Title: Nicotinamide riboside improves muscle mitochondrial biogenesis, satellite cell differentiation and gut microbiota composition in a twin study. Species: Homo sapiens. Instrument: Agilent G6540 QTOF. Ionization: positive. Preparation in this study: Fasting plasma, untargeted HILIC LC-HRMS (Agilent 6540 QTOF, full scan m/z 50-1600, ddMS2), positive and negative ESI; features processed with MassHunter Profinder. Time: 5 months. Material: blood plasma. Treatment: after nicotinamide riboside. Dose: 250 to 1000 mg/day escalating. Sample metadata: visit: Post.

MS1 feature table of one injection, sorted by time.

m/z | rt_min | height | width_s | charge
427.887 | 8.24 | 3.7e2 | 8 | -
382.379 | 8.25 | 1.1e3 | 18 | -
203.065 | 8.25 | 4.9e2 | 24 | -
244.192 | 8.26 | 7.6e2 | 5 | -
707.492 | 8.26 | 3.9e2 | 14 | -
391.341 | 8.27 | 4.4e2 | 6 | -
272.233 | 8.28 | 4.9e2 | 6 | -
152.948 | 8.29 | 8.0e2 | 6 | -
226.158 | 8.29 | 7.8e2 | 14 | -
271.917 | 8.29 | 5.2e2 | 7 | -
218.980 | 8.30 | 8.6e2 | 7 | -
565.568 | 8.30 | 5.9e2 | 9 | -
322.286 | 8.30 | 4.6e2 | 10 | -
193.142 | 8.31 | 7.2e2 | 16 | -
199.132 | 8.31 | 5.8e2 | 11 | -
239.081 | 8.31 | 5.3e2 | 7 | -
378.325 | 8.31 | 4.1e2 | 12 | -
114.064 | 8.31 | 3.7e2 | 6 | -
136.931 | 8.33 | 4.0e2 | 15 | -
166.121 | 8.33 | 3.9e2 | 9 | -
150.110 | 8.33 | 3.8e2 | 7 | -
142.097 | 8.35 | 6.7e2 | 4 | -
177.958 | 8.35 | 6.7e2 | 10 | -
340.351 | 8.35 | 4.7e2 | 11 | -
195.185 | 8.36 | 6.6e2 | 18 | -
312.362 | 8.37 | 5.3e2 | 21 | -
229.200 | 8.37 | 5.1e2 | 12 | -
199.136 | 8.37 | 5.0e2 | 5 | -
428.336 | 8.37 | 4.9e2 | 10 | -
358.095 | 8.37 | 4.5e2 | 13 | -
336.322 | 8.38 | 7.7e2 | 4 | -
279.159 | 8.38 | 5.9e2 | 15 | -
145.076 | 8.38 | 4.5e2 | 25 | -
325.202 | 8.39 | 5.3e2 | 9 | -
378.980 | 8.40 | 1.3e3 | 3 | -
503.958 | 8.40 | 8.5e2 | 3 | -
111.054 | 8.40 | 4.9e2 | 7 | -
476.954 | 8.40 | 4.4e2 | 2 | -
137.071 | 8.41 | 5.5e2 | 6 | -
284.297 | 8.42 | 6.7e2 | 8 | -
199.131 | 8.42 | 6.0e2 | 4 | -
199.142 | 8.43 | 4.1e2 | 8 | -
226.182 | 8.44 | 5.0e2 | 4 | -
235.000 | 8.45 | 1.5e3 | 14 | -
540.446 | 8.45 | 6.1e2 | 22 | -
614.484 | 8.46 | 5.4e2 | 13 | -
284.294 | 8.47 | 1.0e3 | 10 | -
437.345 | 8.47 | 6.9e2 | 23 | -
211.087 | 8.47 | 4.8e2 | 13 | -
203.061 | 8.47 | 4.2e2 | 5 | -
226.159 | 8.47 | 3.9e2 | 4 | -
384.346 | 8.48 | 7.1e2 | 12 | -
675.677 | 8.48 | 4.8e2 | 23 | -
527.432 | 8.48 | 4.5e2 | 6 | -
210.160 | 8.49 | 3.8e2 | 9 | -
229.196 | 8.50 | 5.6e2 | 6 | -
261.959 | 8.50 | 4.6e2 | 5 | -
512.415 | 8.51 | 6.6e2 | 35 | -
110.060 | 8.51 | 4.2e2 | 4 | -
271.918 | 8.52 | 6.1e2 | 11 | -
157.169 | 8.52 | 4.6e2 | 7 | -
90.935 | 8.52 | 4.6e2 | 13 | -
282.278 | 8.52 | 3.9e2 | 5 | -
112.039 | 8.53 | 4.9e2 | 10 | -
218.979 | 8.54 | 6.8e2 | 3 | -
527.437 | 8.54 | 3.9e2 | 7 | -
111.055 | 8.54 | 3.7e2 | 6 | -
496.420 | 8.55 | 7.6e2 | 20 | -
384.403 | 8.55 | 6.4e2 | 6 | -
211.003 | 8.56 | 5.7e2 | 12 | -
584.473 | 8.56 | 4.5e2 | 10 | -
261.962 | 8.57 | 6.4e2 | 7 | -
614.478 | 8.57 | 6.3e2 | 6 | -
227.173 | 8.59 | 5.3e2 | 3 | -
340.348 | 8.59 | 4.0e2 | 7 | -
336.320 | 8.60 | 7.6e2 | 4 | -
220.933 | 8.60 | 4.3e2 | 5 | -
104.070 | 8.62 | 1.1e3 | 10 | -
168.016 | 8.62 | 4.1e2 | 11 | -
243.287 | 8.63 | 5.9e2 | 19 | -
151.035 | 8.63 | 5.0e2 | 15 | -
384.401 | 8.63 | 4.9e2 | 8 | -
364.343 | 8.63 | 3.9e2 | 11 | -
208.134 | 8.64 | 6.6e2 | 12 | -
395.357 | 8.65 | 5.1e2 | 10 | -
452.394 | 8.66 | 8.4e2 | 12 | -
308.292 | 8.66 | 6.3e2 | 4 | -
600.463 | 8.66 | 4.3e2 | 10 | -
103.050 | 8.66 | 4.0e2 | 9 | -
336.325 | 8.67 | 8.6e2 | 16 | -
218.983 | 8.67 | 7.9e2 | 28 | -
123.055 | 8.67 | 4.7e2 | 31 | -
90.935 | 8.67 | 4.0e2 | 32 | -
679.510 | 8.67 | 4.0e2 | 12 | -
266.223 | 8.68 | 3.8e2 | 15 | -
109.076 | 8.69 | 9.2e2 | 6 | -
145.076 | 8.69 | 4.9e2 | 7 | -
600.469 | 8.69 | 3.9e2 | 5 | -
380.336 | 8.70 | 5.8e2 | 22 | -
428.337 | 8.70 | 5.6e2 | 18 | -
137.071 | 8.71 | 6.0e2 | 10 | -
226.180 | 8.71 | 5.8e2 | 13 | -
142.097 | 8.73 | 6.6e2 | 5 | -
212.144 | 8.73 | 4.8e2 | 13 | -
439.381 | 8.74 | 5.3e2 | 51 | -
157.132 | 8.74 | 4.1e2 | 5 | -
527.434 | 8.74 | 4.0e2 | 6 | -
350.324 | 8.78 | 6.8e2 | 8 | -
165.113 | 8.78 | 5.7e2 | 7 | -
538.535 | 8.79 | 3.7e2 | 4 | -
136.112 | 8.81 | 8.7e2 | 5 | -
226.179 | 8.82 | 5.5e2 | 5 | -
227.172 | 8.82 | 5.4e2 | 13 | -
139.049 | 8.82 | 4.0e2 | 10 | -
112.039 | 8.83 | 6.3e2 | 9 | -
364.339 | 8.84 | 5.9e2 | 24 | -
600.471 | 8.84 | 4.1e2 | 6 | -
557.444 | 8.85 | 4.0e2 | 4 | -
311.315 | 8.85 | 3.9e2 | 6 | -
171.149 | 8.87 | 4.8e2 | 11 | -
600.462 | 8.87 | 3.7e2 | 9 | -
166.122 | 8.88 | 4.4e2 | 6 | -
132.065 | 8.88 | 4.4e2 | 6 | -
380.338 | 8.89 | 5.3e2 | 31 | -
212.141 | 8.89 | 4.3e2 | 6 | -
658.509 | 8.89 | 3.9e2 | 9 | -
395.355 | 8.89 | 3.8e2 | 21 | -
468.389 | 8.90 | 7.3e2 | 31 | -
199.130 | 8.90 | 6.7e2 | 7 | -
275.933 | 8.91 | 4.0e2 | 9 | -
322.286 | 8.93 | 4.6e2 | 38 | -
198.157 | 8.93 | 3.6e2 | 5 | -
310.310 | 8.94 | 1.1e3 | 26 | -
243.289 | 8.94 | 4.6e2 | 4 | -
527.436 | 8.94 | 4.1e2 | 10 | -
226.159 | 8.95 | 6.2e2 | 8 | -
115.087 | 8.95 | 4.5e2 | 7 | -
229.199 | 8.97 | 6.0e2 | 22 | -
151.035 | 8.97 | 4.8e2 | 10 | -
157.170 | 8.98 | 4.3e2 | 9 | -
271.916 | 8.98 | 4.1e2 | 4 | -
195.149 | 8.99 | 4.2e2 | 10 | -
214.252 | 8.99 | 3.7e2 | 11 | -
244.191 | 9.01 | 1.2e3 | 16 | -
239.150 | 9.01 | 5.1e2 | 9 | -
428.336 | 9.01 | 5.1e2 | 20 | -
211.087 | 9.01 | 4.5e2 | 10 | -
316.321 | 9.01 | 4.2e2 | 20 | -
141.958 | 9.02 | 8.3e2 | 12 | -
145.984 | 9.02 | 6.8e2 | 3 | -
142.096 | 9.03 | 5.3e2 | 13 | -
346.010 | 9.03 | 3.6e2 | 4 | -
512.416 | 9.05 | 6.4e2 | 21 | -
239.082 | 9.05 | 5.5e2 | 10 | -
255.942 | 9.05 | 4.1e2 | 10 | -
658.509 | 9.05 | 3.9e2 | 12 | -
136.930 | 9.08 | 6.1e2 | 8 | -
111.055 | 9.08 | 5.8e2 | 13 | -
600.471 | 9.08 | 5.0e2 | 3 | -
212.145 | 9.09 | 6.1e2 | 16 | -
211.003 | 9.09 | 4.0e2 | 8 | -
614.480 | 9.10 | 5.8e2 | 7 | -
137.071 | 9.10 | 4.4e2 | 18 | -
413.269 | 9.10 | 4.1e2 | 7 | -
126.109 | 9.10 | 4.0e2 | 5 | -
222.111 | 9.12 | 7.7e2 | 5 | -
419.315 | 9.12 | 4.5e2 | 3 | -
151.035 | 9.12 | 3.8e2 | 6 | -
123.054 | 9.14 | 4.0e2 | 5 | -
437.344 | 9.15 | 6.1e2 | 6 | -
226.180 | 9.15 | 4.6e2 | 4 | -
468.387 | 9.16 | 6.3e2 | 15 | -
279.159 | 9.16 | 6.2e2 | 7 | -
203.065 | 9.16 | 5.5e2 | 6 | -
123.085 | 9.17 | 8.1e2 | 10 | -
199.131 | 9.18 | 7.2e2 | 9 | -
145.985 | 9.20 | 4.2e2 | 3 | -
312.362 | 9.21 | 6.9e2 | 12 | -
235.000 | 9.23 | 7.8e2 | 18 | -
393.290 | 9.24 | 4.6e2 | 9 | -
394.165 | 9.25 | 1.1e3 | 21 | 1
226.179 | 9.25 | 5.6e2 | 13 | -
129.102 | 9.26 | 6.2e2 | 9 | -
150.113 | 9.26 | 3.8e2 | 9 | -
218.981 | 9.27 | 7.4e2 | 6 | -
584.472 | 9.27 | 3.9e2 | 32 | -
513.419 | 9.27 | 3.8e2 | 9 | -
380.334 | 9.27 | 3.6e2 | 4 | -
422.329 | 9.28 | 4.0e2 | 8 | -
84.960 | 9.28 | 3.7e2 | 8 | -
199.137 | 9.29 | 5.7e2 | 10 | -
227.173 | 9.30 | 6.0e2 | 24 | -
195.185 | 9.30 | 5.8e2 | 17 | -
394.164 | 9.32 | 1.3e3 | 10 | -
143.118 | 9.33 | 6.4e2 | 17 | -
537.532 | 9.33 | 6.1e2 | 9 | -
145.985 | 9.33 | 5.4e2 | 9 | -
239.080 | 9.33 | 3.6e2 | 9 | -
235.093 | 9.34 | 6.5e2 | 46 | -
364.340 | 9.34 | 5.8e2 | 10 | -
